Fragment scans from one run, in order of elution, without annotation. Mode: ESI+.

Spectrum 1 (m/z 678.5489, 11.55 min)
{"data": [[136.0476,33],[163.1233,30],[220.1487,23],[276.2178,26],[331.2486,27],[355.1825,25],[357.1904,24],[358.2976,168],[359.3009,36],[360.3181,41],[383.3657,39],[422.3012,530],[423.3012,139],[424.3030,53],[614.5494,300],[615.5453,93],[616.5515,41],[617.4706,31],[675.5204,50],[676.4261,25],[676.5465,48],[678.5490,999]]}

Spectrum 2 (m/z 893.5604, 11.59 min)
{"data": [[158.9423,31],[245.0653,40],[538.2269,47],[539.1769,40],[539.2407,999],[540.2447,376],[541.2526,80],[543.2360,45],[614.2616,63],[615.2540,211],[616.2626,50],[617.2685,47],[755.5755,34],[757.5864,32],[825.6217,34],[825.7164,31],[859.6242,36],[889.6507,94],[890.6578,34],[890.7184,35],[891.6264,40],[893.5616,237]]}

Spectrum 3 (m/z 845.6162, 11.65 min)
{"data": [[207.0847,23],[233.0651,12],[235.0811,19],[279.0730,74],[297.0854,73],[298.0877,10],[336.1989,9],[355.1652,9],[673.4684,12],[674.4731,18],[707.5878,10],[730.5322,13],[731.5740,10],[733.4879,40],[734.4882,23],[735.5065,13],[785.5941,65],[786.5892,51],[841.6127,10],[842.6513,154],[843.6503,107],[845.6179,999]]}

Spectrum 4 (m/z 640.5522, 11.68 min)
{"data": [[84.9942,141],[85.0679,19],[97.0688,21],[99.0110,19],[135.0909,23],[137.1055,12],[144.0779,42],[165.1387,13],[171.0450,19],[177.1429,58],[195.1537,75],[267.2525,33],[285.2651,44],[295.1770,22],[297.1935,243],[298.1985,44],[299.1990,18],[303.2787,14],[356.2692,21],[357.2718,14],[638.5314,114],[640.5520,999]]}

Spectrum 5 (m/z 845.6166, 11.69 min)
{"data": [[207.0885,15],[233.0625,13],[235.0816,26],[236.0793,18],[261.0602,14],[279.0742,82],[297.0837,80],[298.0848,22],[317.1597,23],[673.4638,49],[674.4684,19],[730.5243,18],[733.4943,36],[734.5066,25],[785.5892,64],[786.6011,30],[787.6013,16],[841.6589,15],[842.6560,105],[843.6021,20],[843.6563,101],[845.6156,999]]}

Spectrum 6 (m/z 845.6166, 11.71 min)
{"data": [[207.0834,15],[217.0640,18],[226.9372,14],[233.0650,13],[235.0814,16],[261.0586,16],[279.0723,99],[297.0853,79],[429.3221,12],[673.4679,38],[674.4808,22],[730.5446,12],[733.4849,42],[734.5014,23],[735.5016,11],[777.6350,12],[785.5929,61],[786.6011,22],[787.5995,15],[842.6512,141],[843.6525,81],[845.6161,999]]}

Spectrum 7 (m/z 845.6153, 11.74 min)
{"data": [[207.0845,13],[218.0773,11],[233.0660,18],[235.0786,15],[251.0752,13],[261.0597,14],[279.0737,107],[297.0854,110],[298.0826,28],[557.4128,10],[673.4687,32],[674.4648,17],[709.5649,12],[733.4972,37],[734.4886,20],[780.7665,12],[785.6001,49],[786.6029,44],[842.6517,68],[843.6575,62],[843.7346,11],[845.6163,999]]}

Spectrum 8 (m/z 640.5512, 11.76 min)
{"data": [[71.0485,14],[84.9942,165],[85.9971,15],[95.0530,19],[97.0680,27],[111.0870,17],[123.0880,21],[144.0767,54],[158.9402,15],[177.1420,76],[178.1464,15],[195.1532,83],[196.1590,23],[267.2527,22],[285.2687,24],[295.1794,16],[297.1938,242],[298.1974,65],[303.2743,14],[356.2664,26],[638.5353,115],[640.5505,999]]}

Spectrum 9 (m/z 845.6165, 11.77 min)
{"data": [[233.0610,19],[235.0787,14],[251.0777,18],[261.0565,17],[279.0717,149],[280.0772,47],[297.0828,96],[298.0990,19],[317.1608,15],[355.1773,19],[561.3427,19],[673.4657,45],[674.4797,15],[709.5587,37],[710.5771,36],[733.4866,40],[785.5975,70],[786.5949,37],[787.6061,14],[842.6511,58],[843.6517,30],[845.6160,999]]}

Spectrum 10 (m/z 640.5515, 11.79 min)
{"data": [[69.0328,12],[84.9936,148],[95.0543,13],[97.0690,22],[111.0871,12],[125.0657,11],[144.0755,57],[167.1574,11],[177.1398,45],[195.1544,40],[267.2537,39],[268.2591,11],[285.2665,34],[295.1787,20],[297.1937,207],[298.1977,23],[303.2764,16],[356.2695,14],[357.2767,12],[637.5419,15],[638.5374,114],[640.5524,999]]}

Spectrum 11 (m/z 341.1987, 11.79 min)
{"data": [[121.0741,53],[123.0093,54],[205.0259,60],[339.1445,73],[339.1838,115],[341.1971,999]]}

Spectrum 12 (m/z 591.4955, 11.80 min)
{"data": [[158.9391,26],[254.1741,26],[292.2445,22],[307.1955,34],[309.3184,33],[335.2463,455],[336.2514,93],[356.3746,38],[364.2833,62],[544.5764,32],[588.5523,165],[589.4194,49],[589.5570,23],[591.4940,999]]}

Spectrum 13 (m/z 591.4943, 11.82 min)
{"data": [[90.9435,21],[158.9399,15],[229.0156,17],[309.3112,15],[310.2934,21],[335.2456,496],[336.2512,104],[356.3793,39],[363.2776,35],[588.5521,178],[589.4292,46],[589.5645,36],[591.4952,999]]}

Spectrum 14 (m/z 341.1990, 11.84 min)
{"data": [[109.0345,57],[123.0858,63],[171.0961,52],[201.1045,53],[296.3136,54],[297.3214,63],[339.1744,101],[341.2003,999]]}

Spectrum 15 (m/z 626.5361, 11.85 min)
{"data": [[84.9948,82],[95.0514,18],[99.0116,208],[158.9395,15],[209.1664,32],[224.0443,16],[239.2153,25],[275.2409,17],[283.1771,26],[311.2120,80],[311.2789,21],[312.2140,19],[340.3576,22],[355.0625,27],[540.0026,15],[560.1354,17],[567.4627,47],[623.0330,111],[624.0311,27],[624.5067,25],[624.6249,16],[626.5346,999]]}

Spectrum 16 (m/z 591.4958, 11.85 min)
{"data": [[258.9171,17],[307.2260,18],[310.2603,16],[335.2460,503],[336.2488,88],[356.3868,23],[572.5677,19],[588.5525,171],[589.3780,44],[589.4379,44],[589.5113,19],[589.5544,36],[591.4950,999]]}

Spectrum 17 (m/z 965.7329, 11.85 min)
{"data": [[158.9424,10],[309.2651,30],[539.2345,12],[893.5550,10],[965.7335,999]]}

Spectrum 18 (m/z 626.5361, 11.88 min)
{"data": [[84.9939,129],[97.0676,17],[99.0118,280],[100.0134,24],[109.0728,18],[125.1012,32],[144.0768,19],[158.9444,18],[191.1538,34],[195.1473,17],[209.1693,35],[257.2343,47],[283.1775,64],[311.2101,70],[312.2074,30],[370.2720,19],[559.0289,32],[623.0300,111],[623.5572,21],[624.0269,56],[624.5150,47],[626.5345,999]]}

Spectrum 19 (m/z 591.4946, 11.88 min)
{"data": [[95.0512,33],[137.0294,40],[158.9428,32],[320.2235,35],[321.2310,30],[335.2428,426],[336.2507,111],[337.2481,26],[356.3723,43],[512.5093,29],[588.5532,262],[589.4000,57],[589.5474,65],[591.4943,999]]}

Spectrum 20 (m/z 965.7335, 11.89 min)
{"data": [[226.9318,26],[309.2715,54],[310.2711,31],[894.5986,27],[965.7331,999]]}

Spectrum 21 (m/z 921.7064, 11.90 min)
{"data": [[226.9343,16],[309.2653,15],[580.2673,18],[621.2723,37],[622.2704,19],[623.2809,12],[625.2330,16],[639.2822,13],[640.2811,25],[645.2669,21],[855.6483,11],[859.6246,14],[900.5859,12],[918.1923,19],[918.5916,31],[918.6669,25],[918.7474,13],[919.5939,15],[919.7399,11],[921.7068,999]]}

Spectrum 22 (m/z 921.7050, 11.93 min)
{"data": [[216.9351,6],[226.9397,9],[309.2672,10],[310.2733,15],[537.2363,9],[610.2388,6],[621.2751,9],[622.2862,10],[625.2158,15],[627.2193,10],[639.2789,15],[640.2834,10],[641.2883,7],[643.2283,12],[645.2668,19],[917.6884,13],[918.5805,16],[918.6689,18],[919.6285,9],[919.7670,7],[921.7077,999]]}

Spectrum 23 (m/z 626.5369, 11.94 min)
{"data": [[84.9943,134],[85.9980,18],[99.0118,225],[144.0758,27],[158.9403,21],[177.1398,27],[191.1591,33],[209.1684,26],[226.9325,18],[257.2325,22],[311.2128,130],[312.2098,21],[355.0591,26],[370.2891,28],[541.0015,24],[559.1265,23],[623.0339,79],[623.5529,54],[624.0364,27],[624.5082,24],[624.5436,29],[626.5361,999]]}

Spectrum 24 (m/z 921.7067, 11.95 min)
{"data": [[226.9364,11],[310.2752,11],[537.2266,8],[608.2578,9],[621.2759,8],[626.2180,12],[627.2188,14],[639.2741,12],[643.2323,19],[645.2783,21],[647.2397,8],[858.6747,8],[886.5391,8],[917.6655,11],[917.7619,9],[918.1761,15],[918.5768,30],[918.6751,9],[919.6063,12],[919.6746,12],[919.7436,9],[921.7064,999]]}

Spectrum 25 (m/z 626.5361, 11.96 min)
{"data": [[84.9941,175],[99.0117,231],[109.0706,21],[144.0778,60],[209.1699,38],[223.0476,34],[239.2202,50],[241.1258,34],[255.1435,21],[257.2432,26],[285.2661,21],[311.2125,109],[312.2122,24],[355.0603,45],[355.1767,21],[370.2911,26],[623.0300,129],[623.3867,24],[623.5518,41],[624.0337,30],[624.5173,40],[626.5366,999]]}

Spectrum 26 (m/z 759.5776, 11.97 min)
{"data": [[97.0671,7],[111.0869,6],[121.0727,6],[135.0925,9],[161.1093,6],[179.1229,10],[256.1957,7],[373.1860,6],[383.3619,14],[384.3750,6],[409.3755,10],[410.3929,6],[518.3196,9],[535.3241,23],[536.3254,9],[647.4518,119],[648.4504,63],[649.4610,17],[756.5577,6],[757.3848,6],[757.5828,76],[759.5778,999]]}

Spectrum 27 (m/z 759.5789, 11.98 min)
{"data": [[95.0528,5],[97.0654,6],[201.1418,5],[203.1609,11],[215.1606,6],[226.9320,6],[255.1974,7],[409.3785,7],[423.1870,5],[517.3055,5],[535.3242,35],[536.3247,10],[647.4491,137],[648.4485,47],[649.4562,19],[757.5755,40],[759.5778,999]]}

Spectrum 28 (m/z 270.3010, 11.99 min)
{"data": [[83.0459,41],[100.0794,27],[102.0938,46],[128.1155,49],[142.1342,28],[156.1487,30],[184.1866,64],[186.2013,324],[187.2049,75],[226.2350,212],[227.2395,55],[268.2544,40],[270.3008,999]]}

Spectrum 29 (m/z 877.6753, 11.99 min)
{"data": [[226.9291,10],[252.8635,10],[534.2563,20],[535.2383,13],[536.2449,15],[559.5056,9],[563.4468,10],[593.2762,31],[594.2765,94],[595.2780,135],[596.2804,59],[597.2691,9],[811.4706,21],[812.4924,10],[873.5691,34],[874.5806,62],[874.7399,19],[875.0966,13],[875.5812,18],[875.6580,23],[877.6786,999]]}

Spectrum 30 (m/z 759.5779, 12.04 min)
{"data": [[83.0503,9],[95.0539,9],[97.0651,6],[226.9331,5],[349.1910,9],[401.2935,8],[423.1891,10],[535.3234,33],[536.3238,9],[593.4906,11],[647.4526,141],[648.4559,41],[756.5882,7],[757.5778,23],[757.6201,21],[759.5779,999]]}

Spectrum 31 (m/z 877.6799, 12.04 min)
{"data": [[224.1840,6],[226.9339,8],[310.2740,10],[323.1831,7],[593.2753,7],[594.2790,34],[595.2894,14],[596.2664,7],[616.4572,6],[811.4663,14],[812.4720,11],[813.4570,9],[813.6635,5],[873.5978,6],[874.5728,11],[874.6700,13],[874.7531,8],[875.6489,16],[877.6793,999]]}

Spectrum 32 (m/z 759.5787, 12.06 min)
{"data": [[83.0474,6],[101.0397,9],[133.0742,7],[161.1110,10],[197.0618,6],[226.9342,11],[255.1946,10],[349.1864,19],[383.3595,9],[423.1903,6],[517.3088,17],[535.3267,16],[536.3312,11],[593.4813,11],[594.4906,10],[647.4481,135],[648.4578,41],[649.4586,22],[756.5424,10],[757.5132,6],[757.5765,48],[759.5786,999]]}

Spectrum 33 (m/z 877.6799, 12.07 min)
{"data": [[217.0855,19],[226.9365,31],[362.9149,30],[593.4802,19],[594.2742,62],[595.3079,23],[615.4546,19],[811.4715,67],[812.4648,54],[873.7368,25],[874.5954,36],[874.6781,19],[874.7354,24],[875.5865,22],[875.6453,30],[875.6902,31],[875.7291,32],[876.1474,23],[877.6815,999]]}

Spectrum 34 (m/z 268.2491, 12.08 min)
{"data": [[83.0504,106],[145.0742,100],[184.1852,141],[186.2012,705],[226.2352,999],[227.2394,186],[268.2471,290]]}

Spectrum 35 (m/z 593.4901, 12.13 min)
{"data": [[90.9439,19],[95.0528,19],[121.0722,36],[161.1080,18],[200.9274,33],[218.9017,35],[226.9316,19],[291.1444,18],[294.1902,18],[309.2097,34],[309.3114,17],[444.2843,18],[476.4457,17],[505.1816,18],[590.8890,26],[591.3914,21],[591.4647,33],[593.4877,999]]}

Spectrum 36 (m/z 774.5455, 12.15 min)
{"data": [[120.9372,298],[145.9696,68],[163.9847,734],[184.0514,413],[203.1579,51],[226.9329,90],[307.2870,205],[414.2617,51],[445.2582,55],[463.2186,208],[611.5383,100],[612.5578,50],[633.5217,347],[634.5231,256],[651.5306,54],[731.5020,999],[732.5026,524],[733.5023,146],[771.5729,53],[771.6180,67],[772.5757,341],[774.5433,901]]}

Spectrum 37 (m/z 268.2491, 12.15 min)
{"data": [[83.0479,89],[97.0687,143],[102.0949,84],[145.0726,75],[184.0350,66],[184.1876,89],[186.1990,852],[187.2017,62],[224.2151,80],[226.2344,999],[227.2393,263],[230.1205,62],[268.2498,251]]}

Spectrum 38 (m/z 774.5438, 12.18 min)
{"data": [[104.0773,61],[120.9375,232],[135.0909,67],[145.9720,96],[163.9850,705],[184.0520,607],[200.9346,77],[226.9343,100],[307.2899,130],[308.2924,113],[463.2173,202],[464.2175,97],[611.5388,85],[633.5244,341],[634.5215,197],[731.5002,999],[732.5041,503],[733.5159,95],[771.5731,67],[771.6451,56],[772.5792,356],[774.5433,867]]}

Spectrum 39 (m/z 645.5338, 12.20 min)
{"data": [[83.0506,30],[121.0719,35],[126.0045,33],[256.2486,51],[262.2381,208],[263.2397,38],[264.2542,722],[265.2565,163],[280.2501,337],[281.2545,82],[500.4807,300],[501.4837,126],[502.4955,999],[503.4991,364],[504.5000,70],[518.4904,320],[519.4933,120],[520.5059,869],[521.5094,335],[522.5137,63],[627.5229,48],[642.5580,37]]}

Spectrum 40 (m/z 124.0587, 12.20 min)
{"data": [[62.8890,26],[79.0189,29],[80.0136,44],[83.0252,264],[84.0261,24],[101.9164,25],[107.0295,92],[121.0601,28],[122.0675,38],[124.0584,999]]}

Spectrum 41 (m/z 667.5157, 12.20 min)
{"data": [[129.9754,199],[147.9882,999],[148.9901,42],[158.9395,35],[166.0023,24],[200.9336,22],[226.9349,96],[500.4818,31],[502.4999,30],[520.5040,21],[540.4740,232],[541.4755,97],[542.4894,767],[543.4928,291],[544.5001,55],[558.4843,349],[559.4880,97],[560.4999,801],[561.5028,323],[562.5052,43],[665.5035,286],[667.5157,937]]}

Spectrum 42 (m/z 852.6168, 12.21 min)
{"data": [[85.0665,69],[174.9280,43],[184.0519,559],[200.9318,79],[226.9348,285],[310.9196,110],[336.9150,53],[362.9168,66],[378.9057,169],[425.2910,37],[428.3056,67],[430.9092,64],[446.8972,86],[447.9005,71],[514.8839,103],[665.5864,63],[667.6039,999],[668.6085,491],[669.6036,116],[670.6148,46],[689.4983,48],[850.6735,45]]}

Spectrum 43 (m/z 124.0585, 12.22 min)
{"data": [[65.9967,58],[83.0258,419],[84.0279,31],[95.0270,29],[106.0332,41],[107.0301,159],[121.0563,33],[122.0657,32],[124.0582,999]]}

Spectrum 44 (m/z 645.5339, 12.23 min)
{"data": [[95.0529,53],[97.0688,36],[109.0707,34],[256.2495,65],[262.2388,208],[263.2404,56],[264.2539,811],[265.2563,159],[280.2499,377],[281.2535,76],[500.4795,345],[501.4842,113],[502.4948,964],[503.4993,410],[504.5016,64],[518.4904,358],[519.4960,140],[520.5060,999],[521.5101,340],[522.5150,73],[627.5244,52],[642.5568,47]]}

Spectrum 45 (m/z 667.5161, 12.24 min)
{"data": [[90.9433,30],[101.9395,36],[129.9753,192],[147.9879,999],[148.9919,29],[158.9395,34],[165.9996,23],[226.9349,107],[502.4922,36],[540.4731,289],[541.4755,114],[542.4894,766],[543.4922,272],[544.4937,36],[558.4838,260],[559.4861,73],[560.4995,724],[561.5029,338],[562.5117,63],[622.0294,21],[665.5021,265],[667.5168,836]]}

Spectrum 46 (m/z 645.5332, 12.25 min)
{"data": [[109.0698,34],[121.0723,46],[126.0032,42],[135.0901,36],[256.2488,65],[262.2389,243],[263.2414,63],[264.2542,805],[265.2572,155],[280.2502,425],[281.2533,76],[500.4789,439],[501.4823,158],[502.4954,981],[503.4988,349],[504.5034,80],[518.4907,459],[519.4947,162],[520.5060,999],[521.5098,375],[522.5136,68],[627.5212,53]]}

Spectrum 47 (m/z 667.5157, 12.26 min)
{"data": [[84.9949,33],[116.0397,37],[129.9770,275],[147.9877,999],[148.9897,41],[166.0024,74],[395.3225,44],[413.3289,34],[540.4725,317],[541.4784,102],[542.4889,774],[543.4887,239],[544.4963,47],[558.4803,303],[559.4842,140],[560.5012,909],[561.5004,295],[562.5084,64],[622.0297,171],[665.4999,347],[665.5906,37],[667.5166,879]]}

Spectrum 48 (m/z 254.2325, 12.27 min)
{"data": [[69.0326,51],[74.9012,100],[95.0530,65],[114.0948,53],[115.9354,186],[128.1160,68],[130.9715,47],[172.0617,100],[192.8529,77],[193.8310,53],[210.2051,60],[210.8661,83],[212.2193,999],[213.0949,64],[213.2201,95],[228.8755,97],[230.8547,67],[254.2314,235]]}

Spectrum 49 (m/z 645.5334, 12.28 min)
{"data": [[95.0524,54],[121.0722,44],[256.2479,73],[262.2375,356],[263.2416,51],[264.2541,821],[265.2585,163],[280.2494,379],[281.2521,79],[282.2661,36],[500.4799,457],[501.4825,170],[502.4946,939],[503.4973,367],[504.4994,47],[518.4907,456],[519.4916,164],[520.5056,999],[521.5093,406],[522.5134,77],[627.5226,56],[642.5612,40]]}

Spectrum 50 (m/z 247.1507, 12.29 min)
{"data": [[65.9963,26],[83.0260,43],[105.0387,28],[107.0306,70],[114.9180,16],[116.9497,41],[117.9323,34],[124.0584,999],[125.0615,43],[133.9468,23],[135.9430,64],[137.9422,20],[137.9599,37],[145.0746,31],[145.9400,50],[146.0761,17],[148.0616,235],[158.8480,16],[165.0899,105],[212.8600,31],[235.8747,17],[245.1689,17]]}

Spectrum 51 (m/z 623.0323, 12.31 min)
{"data": [[289.9305,46],[331.9446,83],[351.9493,62],[353.9455,45],[393.9640,162],[413.9695,107],[415.9658,107],[455.9818,134],[457.9767,51],[475.9888,157],[477.9862,313],[540.0043,877],[541.0071,88],[558.0155,256],[559.0144,37],[623.0317,999]]}

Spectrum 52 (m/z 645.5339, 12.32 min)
{"data": [[121.0732,61],[126.0030,49],[256.2496,95],[262.2390,367],[264.2532,809],[265.2560,149],[280.2493,408],[281.2541,99],[500.4802,444],[501.4823,253],[502.4965,969],[503.4980,412],[504.5018,87],[518.4904,628],[519.4940,222],[520.5056,999],[521.5124,368],[522.5109,75],[625.5098,48],[627.5234,62],[642.5574,51],[644.0134,57]]}

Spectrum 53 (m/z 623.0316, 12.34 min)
{"data": [[289.9311,50],[329.9472,44],[331.9433,105],[351.9499,58],[353.9470,45],[393.9635,172],[413.9705,105],[415.9658,109],[455.9830,145],[457.9818,51],[475.9899,179],[477.9855,301],[540.0039,786],[541.0071,90],[558.0156,268],[623.0317,999]]}

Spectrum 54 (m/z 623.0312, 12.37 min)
{"data": [[289.9310,59],[331.9431,96],[351.9507,63],[353.9475,45],[373.9574,37],[393.9634,169],[413.9721,117],[415.9673,112],[455.9827,148],[457.9793,49],[475.9901,179],[477.9858,342],[478.9843,43],[540.0037,832],[541.0079,104],[558.0153,260],[623.0316,999]]}

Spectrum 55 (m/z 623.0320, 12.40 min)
{"data": [[289.9298,55],[331.9436,84],[351.9497,65],[393.9625,154],[395.9607,36],[413.9691,89],[415.9666,93],[455.9837,151],[457.9814,33],[475.9891,144],[477.9859,281],[540.0040,767],[541.0055,95],[558.0142,286],[623.0312,999]]}

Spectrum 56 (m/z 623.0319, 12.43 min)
{"data": [[289.9298,47],[331.9431,86],[351.9514,59],[353.9458,45],[393.9638,151],[413.9714,120],[415.9674,102],[455.9838,120],[457.9796,38],[475.9905,155],[477.9861,278],[540.0043,738],[541.0089,80],[558.0159,220],[623.0327,999]]}

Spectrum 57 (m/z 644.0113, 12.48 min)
{"data": [[214.9004,190],[230.8756,107],[248.8869,161],[250.9273,138],[262.2343,102],[264.2483,109],[266.9024,67],[281.2540,58],[323.1904,77],[325.1999,219],[326.2063,110],[327.2165,161],[339.1790,69],[340.1828,61],[341.2006,127],[500.5099,58],[502.5025,121],[518.4880,62],[520.5129,66],[521.5218,68],[622.0299,66],[644.0110,999]]}

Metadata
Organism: Lobophytum sp.
MS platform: maXis
Run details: material: soft coral extract
Title: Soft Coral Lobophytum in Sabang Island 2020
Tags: Soft Coral, Diterpene, Cembranoids
MassIVE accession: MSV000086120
